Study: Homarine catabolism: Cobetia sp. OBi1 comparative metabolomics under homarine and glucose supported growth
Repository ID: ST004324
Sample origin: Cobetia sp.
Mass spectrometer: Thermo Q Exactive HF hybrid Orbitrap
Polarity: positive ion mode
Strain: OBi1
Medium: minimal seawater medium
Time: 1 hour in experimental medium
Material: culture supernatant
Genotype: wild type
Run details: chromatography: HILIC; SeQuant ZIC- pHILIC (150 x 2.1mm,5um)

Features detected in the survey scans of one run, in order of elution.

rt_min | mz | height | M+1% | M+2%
7.07 | 175.102 | 4.6e4 | - | -
7.07 | 195.123 | 3.9e4 | - | -
7.07 | 99.092 | 3.6e4 | - | -
7.07 | 367.030 | 3.4e4 | - | -
7.07 | 99.038 | 3.4e4 | - | -
7.07 | 62.983 | 2.5e4 | - | -
7.07 | 242.113 | 1.9e4 | - | -
7.08 | 124.040 | 7.4e4 | - | -
7.08 | 279.160 | 3.3e4 | - | -
7.08 | 195.088 | 2.8e4 | - | -
7.08 | 279.060 | 2.5e4 | - | -
7.10 | 168.066 | 1.1e5 | - | -
7.10 | 182.166 | 9.0e4 | - | -
7.10 | 148.087 | 3.8e4 | - | -
7.10 | 246.243 | 3.1e4 | - | -
7.10 | 95.050 | 3.1e4 | - | -
7.10 | 133.064 | 2.9e4 | - | -
7.11 | 100.113 | 1.5e5 | - | -
7.11 | 383.400 | 8.6e4 | - | -
7.11 | 67.042 | 5.1e4 | - | -
7.11 | 93.045 | 4.6e4 | - | -
7.11 | 400.036 | 3.0e4 | - | -
7.11 | 141.139 | 2.7e4 | - | -
7.11 | 358.130 | 2.6e4 | - | -
7.11 | 383.080 | 2.3e4 | - | -
7.11 | 127.123 | 2.0e4 | - | -
7.13 | 162.076 | 6.0e4 | - | -
7.13 | 128.082 | 3.4e4 | - | -
7.13 | 357.099 | 3.1e4 | - | -
7.14 | 190.050 | 1.5e5 | - | -
7.14 | 89.108 | 1.3e5 | - | -
7.14 | 146.981 | 1.3e5 | - | -
7.14 | 336.053 | 5.3e4 | - | -
7.14 | 196.013 | 4.8e4 | - | -
7.14 | 227.382 | 4.0e4 | - | -
7.14 | 210.124 | 3.0e4 | - | -
7.16 | 148.112 | 3.2e4 | - | -
7.16 | 234.186 | 2.8e4 | - | -
7.17 | 120.056 | 4.7e4 | - | -
7.17 | 172.153 | 3.8e4 | - | -
